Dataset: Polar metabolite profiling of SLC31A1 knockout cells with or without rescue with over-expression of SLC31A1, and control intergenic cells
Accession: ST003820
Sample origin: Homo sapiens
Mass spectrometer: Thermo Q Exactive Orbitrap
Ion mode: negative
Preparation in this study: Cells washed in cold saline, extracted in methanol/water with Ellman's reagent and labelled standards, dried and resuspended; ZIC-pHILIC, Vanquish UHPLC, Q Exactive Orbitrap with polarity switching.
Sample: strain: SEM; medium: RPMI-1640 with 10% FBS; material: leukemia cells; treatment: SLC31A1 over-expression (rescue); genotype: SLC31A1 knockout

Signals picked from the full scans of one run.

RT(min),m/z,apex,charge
2.52,175.063,4.3e5,-
2.52,135.945,4.2e5,-
2.52,157.052,4.0e5,-
2.52,232.925,4.0e5,-
2.52,163.063,3.8e5,-
2.52,134.007,3.7e5,-
2.52,213.197,3.5e5,-
2.52,383.057,3.5e5,-
2.52,215.003,3.4e5,-
2.52,527.132,3.4e5,-
2.52,222.897,3.2e5,-
2.54,160.897,3.5e6,-
2.54,172.991,2.6e6,-
2.54,443.100,6.4e5,-
2.54,313.886,4.0e5,-
2.54,315.883,3.3e5,-
2.54,269.039,3.2e5,-
2.57,162.894,3.6e6,-
2.57,164.891,1.2e6,-
2.57,123.010,7.7e5,-
2.57,386.884,7.4e5,1
2.57,384.887,7.3e5,-
2.57,164.035,4.6e5,-
2.60,148.988,6.7e5,-
2.60,138.028,4.7e5,-
2.60,163.113,4.6e5,-
2.60,131.071,4.3e5,-
2.60,222.973,4.2e5,-
2.60,213.982,3.4e5,-
2.60,180.999,3.3e5,-
2.60,122.898,3.2e5,-
2.62,171.012,4.1e6,1
2.62,257.187,3.8e6,-
2.62,180.034,2.2e6,-
2.62,497.975,5.9e5,-
2.62,92.022,5.3e5,-
2.62,303.143,4.0e5,-
2.62,92.025,4.0e5,-
2.62,454.222,3.7e5,-
2.65,273.985,1.1e6,-
